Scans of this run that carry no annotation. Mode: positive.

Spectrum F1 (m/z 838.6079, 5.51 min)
(184.074, 174) (694.428, 49) (741.514, 73) (753.513, 93)
(780.553, 999) (820.586, 32) (820.621, 46) (838.612, 293)

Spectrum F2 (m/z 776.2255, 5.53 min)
(184.072, 228) (223.065, 62) (267.000, 66) (281.051, 125)
(297.082, 55) (341.020, 123) (355.069, 268) (371.104, 351)
(429.089, 196) (445.119, 200) (503.106, 108) (519.131, 61)
(593.452, 179) (717.441, 154) (730.537, 480) (741.195, 212)
(746.041, 50) (776.229, 999)

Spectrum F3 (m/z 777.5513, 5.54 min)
(146.982, 64) (184.073, 247) (372.101, 39) (572.473, 95)
(593.452, 125) (594.455, 890) (717.447, 105) (718.449, 999)
(719.569, 95) (752.521, 42) (775.080, 53)

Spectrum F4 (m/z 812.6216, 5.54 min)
(184.073, 163) (754.536, 999)

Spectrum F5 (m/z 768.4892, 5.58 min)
(162.956, 39) (184.074, 231) (310.310, 76) (585.427, 11)
(709.423, 272) (750.544, 10) (752.533, 15) (768.490, 999)

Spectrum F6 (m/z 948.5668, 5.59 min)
(184.074, 122) (754.537, 999) (948.565, 327)

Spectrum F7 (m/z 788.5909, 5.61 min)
(184.074, 191) (730.537, 999) (788.588, 379)

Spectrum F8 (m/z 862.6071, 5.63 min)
(184.074, 140) (264.268, 82) (520.506, 228) (526.325, 38)
(538.517, 93) (802.545, 44) (804.552, 999) (844.612, 167)
(862.616, 556)

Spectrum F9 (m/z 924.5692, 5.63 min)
(184.073, 117) (730.537, 999) (924.562, 249)

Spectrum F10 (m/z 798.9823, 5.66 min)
(184.073, 999) (217.018, 70)

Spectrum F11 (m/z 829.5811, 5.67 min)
(184.073, 117) (195.038, 9) (219.174, 23) (635.367, 6)
(646.496, 20) (756.553, 6) (769.509, 11) (770.470, 19)
(770.489, 9) (778.553, 6) (811.611, 8) (829.583, 999)

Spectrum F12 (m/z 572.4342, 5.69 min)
(165.090, 64) (177.094, 27) (282.285, 52) (429.373, 330)
(447.383, 145) (526.422, 59) (526.448, 47) (536.431, 48)
(554.421, 24) (554.443, 12) (554.506, 184) (572.427, 999)

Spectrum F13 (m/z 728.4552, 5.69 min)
(184.074, 999) (185.079, 76) (219.175, 168) (516.520, 30)
(545.498, 46) (599.499, 97) (710.569, 53) (726.243, 71)

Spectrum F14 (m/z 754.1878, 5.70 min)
(184.075, 999) (694.204, 213)

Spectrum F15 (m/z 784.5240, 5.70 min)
(125.001, 41) (184.073, 999) (185.076, 163) (186.078, 125)
(187.080, 53) (203.142, 48) (219.175, 987) (595.467, 276)
(719.472, 99) (725.457, 86) (728.452, 72) (778.526, 100)
(782.084, 75) (782.129, 66)

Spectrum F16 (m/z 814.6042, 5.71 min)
(184.073, 180) (631.466, 57) (755.459, 49) (756.552, 999)
(814.601, 150)

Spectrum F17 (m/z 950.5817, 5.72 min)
(184.074, 113) (756.552, 999) (950.583, 249)

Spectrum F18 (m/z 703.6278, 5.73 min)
(125.001, 63) (184.074, 999) (685.564, 78) (701.344, 55)

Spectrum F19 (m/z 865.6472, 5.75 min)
(86.099, 39) (86.112, 10) (184.077, 23) (198.089, 33)
(794.574, 107) (794.616, 6) (806.570, 6) (807.565, 152)
(847.604, 9) (862.910, 7) (865.644, 999)

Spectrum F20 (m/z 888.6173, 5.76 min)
(184.073, 153) (830.572, 999)

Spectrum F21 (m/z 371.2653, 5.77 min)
(86.100, 15) (91.057, 39) (116.968, 149) (118.920, 144)
(129.056, 48) (162.947, 320) (184.075, 66) (195.034, 269)
(222.025, 160) (232.981, 37) (264.272, 224) (266.990, 26)
(267.016, 53) (311.001, 132) (362.261, 328) (362.294, 31)
(364.179, 62) (371.266, 999)

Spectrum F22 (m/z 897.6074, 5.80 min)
(184.073, 248) (703.574, 999) (897.599, 124)

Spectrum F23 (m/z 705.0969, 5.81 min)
(125.001, 50) (184.074, 999) (185.077, 173) (686.565, 33)

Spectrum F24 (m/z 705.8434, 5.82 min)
(125.001, 49) (184.075, 999) (185.077, 469) (186.079, 222)
(687.571, 61) (703.342, 43)

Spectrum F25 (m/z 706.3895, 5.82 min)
(125.000, 58) (184.074, 999) (185.077, 368) (186.079, 187)

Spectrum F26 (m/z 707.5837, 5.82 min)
(184.075, 834) (185.077, 265) (186.078, 195) (187.082, 57)
(707.580, 999)

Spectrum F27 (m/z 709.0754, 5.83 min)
(125.002, 103) (184.075, 999) (185.078, 480) (186.082, 105)
(187.090, 31)

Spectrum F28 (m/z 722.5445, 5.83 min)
(184.075, 30) (185.078, 10) (256.279, 9) (264.270, 12)
(280.262, 9) (308.292, 14) (418.207, 17) (444.223, 8)
(462.798, 12) (502.499, 113) (502.525, 8) (504.305, 7)
(520.514, 123) (682.460, 54) (690.797, 8) (693.015, 84)
(720.253, 9) (722.548, 999)

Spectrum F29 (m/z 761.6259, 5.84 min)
(184.074, 377) (703.574, 999)

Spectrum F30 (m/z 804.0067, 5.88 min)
(125.001, 81) (184.074, 999) (185.078, 46) (502.328, 33)
(520.331, 39) (620.466, 61) (621.486, 66) (744.451, 39)
(744.564, 48) (745.477, 121) (745.557, 651) (774.042, 31)
(782.569, 380) (783.575, 245) (801.526, 33)

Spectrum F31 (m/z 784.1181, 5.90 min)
(125.000, 56) (184.074, 999) (185.076, 181) (782.569, 43)

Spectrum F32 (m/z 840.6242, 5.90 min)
(184.074, 157) (782.570, 999) (840.619, 169)

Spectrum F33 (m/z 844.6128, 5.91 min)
(184.073, 47) (264.268, 94) (461.212, 11) (483.251, 14)
(502.500, 39) (504.515, 11) (520.507, 35) (542.316, 8)
(661.420, 8) (661.445, 13) (682.576, 14) (744.554, 9)
(782.577, 19) (785.452, 101) (785.575, 11) (786.588, 73)
(841.944, 9) (844.614, 999)

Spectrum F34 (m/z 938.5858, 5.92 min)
(184.074, 112) (744.553, 999) (938.582, 215)

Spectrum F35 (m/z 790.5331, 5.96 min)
(184.073, 285) (369.351, 55) (404.388, 32) (607.468, 69)
(649.519, 89) (731.459, 97) (732.550, 999) (751.570, 30)
(752.594, 32)

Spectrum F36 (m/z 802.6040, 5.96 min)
(184.073, 313) (219.172, 33) (619.468, 139) (742.189, 40)
(743.460, 138) (744.553, 999)

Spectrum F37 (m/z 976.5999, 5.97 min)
(184.074, 133) (782.566, 999) (976.599, 226)

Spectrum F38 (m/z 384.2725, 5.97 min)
(83.099, 18) (86.098, 36) (104.104, 14) (118.922, 57)
(136.932, 19) (162.946, 360) (166.062, 16) (180.953, 15)
(184.071, 19) (222.023, 121) (240.033, 20) (262.252, 177)
(264.270, 48) (292.302, 36) (366.286, 16) (375.269, 286)
(375.291, 22) (384.274, 999)

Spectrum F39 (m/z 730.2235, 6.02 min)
(125.002, 52) (184.074, 999) (185.075, 36) (711.598, 52)

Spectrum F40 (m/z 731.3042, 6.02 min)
(125.000, 31) (184.074, 999) (185.076, 224) (186.075, 114)

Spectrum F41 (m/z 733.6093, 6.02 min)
(125.001, 46) (184.074, 999) (185.077, 286) (731.227, 75)

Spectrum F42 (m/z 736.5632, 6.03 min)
(125.002, 19) (184.074, 306) (185.076, 134) (186.078, 67)
(187.084, 19) (733.556, 40) (734.207, 10) (736.566, 999)

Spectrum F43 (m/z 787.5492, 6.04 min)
(184.073, 746) (185.079, 167) (186.079, 46) (550.326, 184)
(551.326, 52) (728.471, 91) (729.597, 91) (787.549, 999)

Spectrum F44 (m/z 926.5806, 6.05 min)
(184.073, 140) (732.552, 999) (926.581, 140)

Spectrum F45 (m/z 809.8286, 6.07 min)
(125.001, 45) (184.074, 999) (185.077, 377) (186.078, 212)
(807.015, 79)

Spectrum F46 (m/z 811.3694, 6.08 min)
(125.000, 64) (184.074, 999) (185.077, 420) (186.078, 362)
(187.084, 58) (809.013, 36) (809.585, 104) (809.604, 63)

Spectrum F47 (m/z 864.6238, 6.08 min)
(184.073, 152) (522.525, 36) (540.534, 53) (806.569, 999)
(864.625, 131)

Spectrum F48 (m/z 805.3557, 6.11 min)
(184.074, 999) (185.078, 33) (496.320, 43) (621.481, 42)
(621.491, 65) (622.490, 216) (745.479, 81) (746.489, 207)
(780.559, 128) (782.562, 63) (783.576, 44) (784.564, 107)
(784.591, 56) (785.562, 56) (787.598, 47)

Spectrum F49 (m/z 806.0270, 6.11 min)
(125.000, 38) (184.074, 999) (622.489, 72) (746.481, 49)
(804.004, 35)

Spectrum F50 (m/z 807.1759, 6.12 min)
(125.000, 54) (184.074, 999) (804.009, 31)

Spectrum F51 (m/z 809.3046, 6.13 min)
(125.001, 40) (184.073, 999) (185.076, 163) (186.078, 64)
(526.327, 39)

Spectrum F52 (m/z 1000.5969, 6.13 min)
(184.073, 122) (806.566, 999) (1000.583, 146)

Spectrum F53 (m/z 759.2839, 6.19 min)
(125.001, 52) (184.074, 999)

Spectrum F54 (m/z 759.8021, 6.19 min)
(86.099, 48) (125.001, 122) (184.074, 999) (184.857, 81)
(184.967, 66) (185.076, 338) (496.340, 32) (497.342, 51)
(576.507, 31) (757.168, 189)

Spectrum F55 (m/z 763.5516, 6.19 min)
(125.001, 225) (166.063, 83) (184.074, 999) (184.857, 122)
(185.076, 571) (186.079, 176) (187.083, 53) (188.081, 39)
(420.259, 35) (478.346, 63) (479.327, 45) (496.327, 68)
(497.343, 76) (503.330, 67) (576.505, 54) (759.570, 952)

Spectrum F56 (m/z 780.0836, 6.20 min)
(184.073, 386) (185.079, 81) (758.559, 507) (758.579, 82)
(759.545, 82) (759.586, 999) (780.077, 332)

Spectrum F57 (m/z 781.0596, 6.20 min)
(146.982, 94) (184.072, 174) (575.505, 112) (597.487, 999)
(721.451, 125) (721.476, 411)

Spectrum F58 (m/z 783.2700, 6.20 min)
(125.001, 51) (184.074, 999) (185.078, 44)

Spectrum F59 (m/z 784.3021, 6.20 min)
(125.001, 41) (184.074, 999) (185.077, 203) (186.077, 42)

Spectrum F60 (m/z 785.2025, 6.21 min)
(86.099, 47) (125.002, 44) (184.074, 999) (185.078, 296)
(186.079, 99) (782.074, 32) (783.483, 35)

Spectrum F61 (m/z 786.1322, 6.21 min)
(86.098, 43) (125.004, 54) (184.074, 999) (185.077, 468)
(186.079, 240) (187.078, 38) (478.335, 94) (644.526, 47)
(783.116, 69)

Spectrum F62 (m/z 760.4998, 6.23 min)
(125.000, 49) (184.074, 999) (185.077, 382) (186.078, 161)
(758.161, 69)

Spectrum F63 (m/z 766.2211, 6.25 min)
(623.501, 222) (624.505, 999) (625.511, 490)

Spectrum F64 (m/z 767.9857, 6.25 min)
(184.074, 603) (185.080, 61) (503.338, 31) (624.502, 122)
(625.520, 207) (626.511, 999) (758.526, 32) (758.559, 367)
(758.586, 186) (759.572, 842) (760.570, 183) (760.607, 48)

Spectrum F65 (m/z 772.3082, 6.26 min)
(184.075, 999) (185.078, 139) (385.273, 301) (502.321, 172)
(504.334, 57) (758.584, 492) (759.591, 563)

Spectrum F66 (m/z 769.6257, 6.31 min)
(184.073, 95) (579.534, 113) (580.537, 999) (752.550, 63)

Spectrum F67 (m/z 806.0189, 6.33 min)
(125.002, 53) (184.074, 999) (185.073, 50) (503.327, 44)
(504.347, 44) (622.473, 81) (622.494, 54) (623.480, 81)
(663.473, 33) (746.469, 142) (747.506, 59) (747.599, 71)
(784.585, 273) (785.580, 618) (786.594, 109) (806.015, 147)

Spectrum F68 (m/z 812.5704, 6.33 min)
(125.000, 41) (184.073, 821) (185.076, 286) (186.077, 307)
(187.083, 81) (341.301, 115) (627.533, 999) (629.490, 38)
(671.506, 42) (753.484, 168)

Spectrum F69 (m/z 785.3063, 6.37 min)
(125.000, 58) (184.073, 999) (185.075, 46)

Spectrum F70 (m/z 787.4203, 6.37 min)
(125.002, 32) (184.073, 999) (185.077, 295) (186.077, 199)
(784.589, 33)

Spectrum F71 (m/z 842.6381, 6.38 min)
(184.073, 221) (784.583, 999) (842.632, 240)

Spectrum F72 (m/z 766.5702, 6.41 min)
(184.073, 208) (339.289, 64) (625.519, 855) (766.563, 999)

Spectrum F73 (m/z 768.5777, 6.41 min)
(184.074, 174) (185.078, 37) (186.079, 14) (339.288, 18)
(579.535, 201) (625.509, 21) (625.535, 25) (626.520, 54)
(627.527, 383) (768.576, 999)

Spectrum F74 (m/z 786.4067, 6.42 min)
(125.000, 42) (184.074, 999) (185.076, 268) (186.078, 95)
(784.097, 50)

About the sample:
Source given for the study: Homo sapiens/Rattus norvegicus
Method: QTOF positive mode
Data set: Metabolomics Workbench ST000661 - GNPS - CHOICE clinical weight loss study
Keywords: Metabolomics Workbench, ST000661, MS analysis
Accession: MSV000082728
